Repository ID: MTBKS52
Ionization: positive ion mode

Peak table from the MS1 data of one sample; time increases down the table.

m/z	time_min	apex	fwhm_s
123.042	0.70	3.8e1	4
256.941	0.70	3.8e1	3
645.847	0.70	3.5e1	4
756.845	0.70	3.1e1	4
354.930	0.70	2.3e1	2
868.832	0.70	2.1e1	3
475.783	0.70	2.1e1	4
683.831	0.70	1.9e1	3
786.807	0.70	1.5e1	4
110.683	0.70	1.5e1	4
496.907	0.71	4.7e1	3
555.858	0.71	4.6e1	3
441.872	0.71	3.9e1	3
557.858	0.71	3.7e1	3
611.896	0.71	3.7e1	3
226.988	0.71	3.5e1	3
327.898	0.71	3.4e1	3
115.991	0.71	2.7e1	4
330.855	0.71	2.5e1	3
328.897	0.71	1.7e1	4
110.319	0.71	1.5e1	2
929.807	0.71	1.0e1	3
411.926	0.72	4.9e1	3
674.819	0.72	3.4e1	4
117.945	0.72	3.2e1	4
203.973	0.72	2.4e1	4
752.856	0.72	2.3e1	3
156.016	0.72	2.1e1	4
298.941	0.73	3.4e1	4
116.989	0.73	3.1e1	4
369.882	0.73	1.4e1	3
1293.382	0.78	4.8e1	3
1173.452	0.80	4.4e1	3
1552.265	0.80	4.2e1	3
296.072	0.83	3.2e1	3
298.995	0.84	5.0e1	3
120.068	0.85	4.0e1	4
291.127	0.85	3.8e1	3
176.105	0.86	4.2e1	3
118.088	0.87	4.4e1	3
127.040	0.87	3.6e1	3
177.065	0.87	3.0e1	2
159.075	0.88	5.2e1	3
203.055	0.88	4.3e1	4
221.029	0.88	2.3e1	3
249.040	0.89	4.4e1	5
114.975	0.89	1.5e1	3
550.206	0.90	1.1e1	2
134.045	0.95	4.9e1	9
1227.368	0.95	4.6e1	4
1028.350	0.95	3.5e1	2
204.089	0.95	3.4e1	3
115.039	0.95	3.2e1	4
112.052	0.95	3.1e1	2
1569.989	0.95	2.4e1	3
189.043	0.95	1.9e1	4
1080.270	0.96	5.0e1	5
867.777	0.96	3.5e1	3
708.206	0.96	3.4e1	5
618.239	0.96	2.8e1	3
383.657	0.96	2.8e1	4
1125.315	0.96	3.9e1	4
360.153	0.96	3.8e1	5
525.663	0.96	3.5e1	3
385.085	0.96	3.3e1	5
414.050	0.97	5.0e1	7
265.017	0.97	2.7e1	4
138.056	0.97	2.6e1	8
294.005	0.97	2.2e1	6
370.077	0.97	2.1e1	3
714.187	0.97	2.0e1	3
1201.253	0.98	4.2e1	4
104.072	0.98	1.1e1	3
775.150	0.99	4.1e1	4
306.008	0.99	2.3e1	6
1202.241	0.99	2.2e1	4
805.174	1.00	3.7e1	5
219.101	1.00	3.3e1	6
531.058	1.00	3.3e1	3
455.012	1.00	2.4e1	3
577.114	1.01	2.4e1	5
519.007	1.01	2.1e1	4
435.014	1.01	1.4e1	4
433.020	1.02	2.8e1	4
205.957	1.02	2.0e1	3
161.090	1.02	1.6e1	4
487.044	1.02	1.6e1	5
463.064	1.03	2.0e1	7
111.042	1.03	1.1e1	4
397.039	1.04	4.7e1	6
127.042	1.04	4.3e1	4
602.092	1.04	1.2e1	4
113.967	1.05	1.5e1	6
495.020	1.06	5.1e1	9
531.059	1.07	2.6e1	6
189.043	1.07	1.3e1	10
145.051	1.09	1.3e1	4
393.998	1.10	2.6e1	3
367.999	1.10	1.9e1	4
460.196	1.10	1.4e1	5
275.995	1.11	4.5e1	4
277.034	1.11	4.0e1	3
533.061	1.11	1.6e1	3
229.969	1.11	1.5e1	5
433.010	1.11	1.3e1	4
455.102	1.11	1.0e1	4
247.044	1.12	4.5e1	12
361.997	1.12	2.7e1	5
205.953	1.12	2.2e1	7
307.016	1.12	1.4e1	7
139.041	1.12	3.0e1	4
333.971	1.12	1.2e1	4
233.979	1.12	1.0e1	4
363.000	1.13	2.8e1	6
374.996	1.13	1.0e1	4
139.037	1.14	3.5e1	6
397.047	1.14	1.9e1	5
134.046	1.15	1.9e1	8
152.055	1.15	1.2e1	4
127.040	1.16	2.3e1	8
277.113	1.16	2.2e1	2
495.015	1.16	2.1e1	5
261.051	1.17	1.4e1	5
396.035	1.18	4.2e1	11
325.045	1.18	3.1e1	3
259.966	1.18	1.3e1	9
175.119	1.18	1.0e1	6
275.994	1.19	5.0e1	4
130.967	1.19	2.2e1	5
202.953	1.21	1.0e1	5
113.965	1.22	3.1e1	11
247.048	1.23	2.6e1	3
277.105	1.24	4.1e1	3
397.040	1.24	1.8e1	3
128.955	1.26	2.7e1	17
231.960	1.26	1.1e1	2
152.057	1.27	4.9e1	4
111.031	1.27	1.1e1	13
460.202	1.29	4.4e1	3
543.072	1.29	1.9e1	3
101.023	1.30	1.0e1	6
129.017	1.31	1.3e1	5
145.934	1.33	1.1e1	10
124.040	1.34	2.9e1	2
439.007	1.34	1.1e1	2
130.967	1.34	2.3e1	3
143.037	1.35	1.9e1	8
175.113	1.35	1.2e1	3
365.111	1.36	4.3e1	9
143.033	1.36	2.2e1	6
461.983	1.36	1.8e1	4
222.064	1.37	2.2e1	6
141.960	1.38	4.6e1	5
141.963	1.39	4.4e1	5
158.962	1.40	3.5e1	15
231.012	1.41	1.2e1	5
123.059	1.42	1.3e1	5
104.054	1.43	3.5e1	4
277.036	1.43	2.7e1	5
275.988	1.43	1.9e1	4
191.018	1.43	1.3e1	3
396.038	1.43	1.1e1	3
261.058	1.45	2.8e1	6
314.975	1.45	1.3e1	4
348.076	1.45	3.7e1	7
147.073	1.45	1.1e1	4
257.951	1.47	2.5e1	5
459.970	1.47	1.5e1	2
115.038	1.47	1.0e1	10
443.966	1.48	4.2e1	2
123.009	1.48	2.7e1	3
466.979	1.48	2.1e1	4
568.142	1.49	2.7e1	2
157.014	1.50	4.0e1	5
175.023	1.50	2.5e1	2
189.128	1.50	1.7e1	4
409.015	1.50	1.2e1	3
328.577	1.50	1.0e1	3
111.010	1.51	4.4e1	3
440.981	1.51	4.2e1	4
263.959	1.51	3.7e1	4
643.165	1.51	2.4e1	6
147.029	1.51	2.3e1	4
287.981	1.51	1.9e1	5
189.042	1.51	1.7e1	3
419.983	1.51	1.1e1	4
106.049	1.51	1.1e1	3
487.023	1.51	1.1e1	5
201.962	1.51	2.4e1	6
115.038	1.51	1.0e1	10
201.958	1.52	2.4e1	5
247.046	1.52	1.2e1	2
188.097	1.53	1.7e1	3
256.132	1.55	2.7e1	9
114.971	1.56	1.4e1	4
130.969	1.56	3.2e1	5
143.961	1.56	2.1e1	16
322.582	1.56	1.3e1	3
113.967	1.57	3.6e1	3
148.063	1.57	1.1e1	4
147.077	1.58	1.2e1	5
117.937	1.60	1.4e1	8
170.084	1.62	1.5e1	3
152.067	1.62	1.0e1	4
142.969	1.62	1.0e1	3
514.118	1.63	1.4e1	3
182.085	1.67	2.8e1	6
182.082	1.67	2.1e1	7
514.126	1.68	1.7e1	4
145.933	1.68	1.2e1	4
124.050	1.69	2.6e1	8
121.067	1.69	2.2e1	7
323.086	1.70	1.6e1	3
127.037	1.71	1.0e1	7
643.169	1.73	3.3e1	9
147.044	1.73	1.4e1	3
381.082	1.73	1.3e1	4
166.059	1.73	3.3e1	8
135.947	1.73	1.3e1	4
305.968	1.74	1.1e1	4
186.962	1.75	1.7e1	9
148.062	1.77	1.5e1	4
135.943	1.78	1.3e1	3
130.968	1.80	3.5e1	13
348.070	1.80	2.0e1	4
385.090	1.81	1.7e1	4
143.957	1.81	1.7e1	3
643.175	1.82	4.9e1	5
514.129	1.82	4.9e1	4
114.971	1.82	1.1e1	9
139.025	1.82	1.1e1	5
115.040	1.83	1.1e1	4
313.577	1.83	1.0e1	5
130.967	1.84	3.8e1	9
205.038	1.87	4.0e1	4
119.052	1.88	3.4e1	4
538.135	1.88	3.0e1	5
261.984	1.88	1.5e1	4
409.082	1.89	2.2e1	5
199.943	1.89	1.5e1	2
666.068	1.89	2.2e1	5
259.044	1.90	4.6e1	7
241.160	1.90	3.2e1	7
219.134	1.90	2.3e1	3
290.142	1.90	1.4e1	3
217.959	1.91	3.2e1	4
159.030	1.91	1.7e1	7
170.047	1.92	4.7e1	3
188.056	1.93	1.4e1	2
169.016	1.94	4.8e1	5
205.034	1.94	4.3e1	5
114.967	1.94	1.4e1	4
116.072	1.94	1.0e1	3
133.108	1.96	2.7e1	2
143.960	1.97	1.2e1	6
241.156	2.00	3.1e1	6
114.972	2.00	1.2e1	6
112.955	2.00	1.0e1	3
186.956	2.01	2.3e1	6
649.221	2.01	1.3e1	4
117.937	2.02	1.1e1	4
261.061	2.05	2.3e1	4
116.074	2.05	1.9e1	4
136.059	2.06	1.1e1	5
186.080	2.07	1.0e1	4
322.090	2.09	1.2e1	6
334.163	2.12	3.6e1	4
114.970	2.12	1.1e1	6
275.111	2.14	1.5e1	4
112.957	2.15	1.1e1	4
186.962	2.16	2.9e1	13
139.027	2.20	1.0e1	3
156.965	2.21	1.0e1	2
568.139	2.22	1.3e1	3
304.155	2.22	1.2e1	2
143.961	2.22	1.0e1	10
275.114	2.26	4.3e1	4
335.130	2.27	5.2e1	3
203.139	2.27	2.9e1	2
160.077	2.27	2.7e1	3
140.049	2.30	1.0e1	4
186.959	2.31	3.3e1	16
356.020	2.31	1.3e1	5
115.965	2.33	1.3e1	3
117.938	2.33	1.7e1	7
159.966	2.34	1.2e1	6
114.972	2.35	1.8e1	9
179.049	2.35	1.1e1	2
215.143	2.37	1.2e1	6
111.024	2.38	2.5e1	6
145.933	2.39	1.8e1	5
243.042	2.39	1.6e1	6
141.962	2.40	5.1e1	5
111.020	2.40	2.3e1	21
143.065	2.44	9.6e0	3
100.510	2.44	1.0e1	8
115.965	2.46	1.0e1	3
247.132	2.47	3.7e1	3
117.935	2.48	9.8e0	11
141.959	2.49	4.1e1	5
116.074	2.51	2.1e1	3
247.965	2.52	3.7e1	2
161.968	2.52	1.2e1	3
115.965	2.55	1.3e1	9
319.142	2.55	1.2e1	3
258.890	2.55	1.0e1	4
159.964	2.55	1.0e1	4
131.051	2.56	2.9e1	3
103.054	2.56	2.0e1	2
434.158	2.57	3.5e1	3
156.968	2.58	1.6e1	7
188.039	2.58	1.5e1	4
179.072	2.59	3.0e1	3
145.933	2.59	1.7e1	5
137.060	2.60	5.0e1	3
141.961	2.60	4.4e1	81
434.167	2.61	4.2e1	4
186.961	2.61	3.8e1	7
112.015	2.62	9.3e0	6
169.051	2.64	1.0e1	3
371.010	2.66	3.5e1	2
155.034	2.66	2.8e1	2
217.106	2.66	4.7e1	3
308.094	2.71	4.1e1	4
404.154	2.71	3.8e1	8
112.960	2.71	1.2e1	3
132.105	2.73	1.2e1	3
141.963	2.74	3.7e1	5
177.054	2.77	1.0e1	3
186.962	2.77	3.4e1	7
405.160	2.77	1.2e1	4
159.030	2.79	3.5e1	2
330.997	2.80	2.8e1	4
139.024	2.82	1.3e1	5
139.986	2.82	1.2e1	4
111.987	2.83	1.4e1	4
115.969	2.84	1.0e1	5
203.140	2.85	4.6e1	4
159.035	2.86	2.5e1	5
114.971	2.86	1.6e1	7
169.979	2.86	1.1e1	10
111.983	2.88	2.0e1	5
112.957	2.88	1.5e1	6
172.000	2.88	1.0e1	11
117.937	2.88	9.7e0	7
186.957	2.92	3.4e1	11
243.138	2.93	3.5e1	3
111.021	2.93	2.9e1	23
112.015	2.96	1.6e1	5
111.984	2.99	1.5e1	4
145.929	2.99	1.2e1	3
169.976	2.99	9.8e0	6
186.960	3.00	3.0e1	5
126.960	3.05	9.9e0	3
198.000	3.07	1.5e1	3
151.995	3.07	1.1e1	2
115.967	3.08	1.5e1	8
110.019	3.09	1.2e1	5
235.146	3.10	4.6e1	3
253.117	3.10	2.9e1	3
229.158	3.10	4.1e1	6
259.046	3.10	3.5e1	2
157.086	3.12	2.5e1	2
159.966	3.12	1.2e1	4
186.956	3.13	3.3e1	15
114.974	3.14	1.5e1	9
145.932	3.18	1.5e1	5
112.017	3.18	1.3e1	9
413.141	3.20	3.8e1	4
146.060	3.20	2.0e1	2
128.951	3.22	4.4e1	4
483.047	3.22	3.4e1	2
406.135	3.22	2.4e1	3
165.058	3.22	1.3e1	2
113.063	3.22	1.1e1	3
307.167	3.23	4.6e1	4
562.240	3.26	2.4e1	3
141.965	3.27	3.9e1	5
145.931	3.28	1.3e1	5
169.973	3.29	1.1e1	5
111.982	3.31	1.9e1	7
186.962	3.32	3.5e1	16
114.967	3.32	1.1e1	5
757.214	3.35	2.7e1	3
727.201	3.35	1.0e1	3
139.024	3.39	1.1e1	8
552.250	3.40	1.1e1	2
169.977	3.42	1.1e1	13
114.971	3.42	1.8e1	4
147.046	3.43	4.2e1	6
115.963	3.44	1.0e1	4
787.243	3.47	2.6e1	2
112.016	3.48	1.4e1	9
112.961	3.48	1.3e1	4
145.934	3.48	1.7e1	6
111.020	3.51	3.6e1	76
611.163	3.51	3.4e1	4
111.984	3.53	1.7e1	3
457.113	3.56	1.9e1	4
117.092	3.56	1.1e1	2
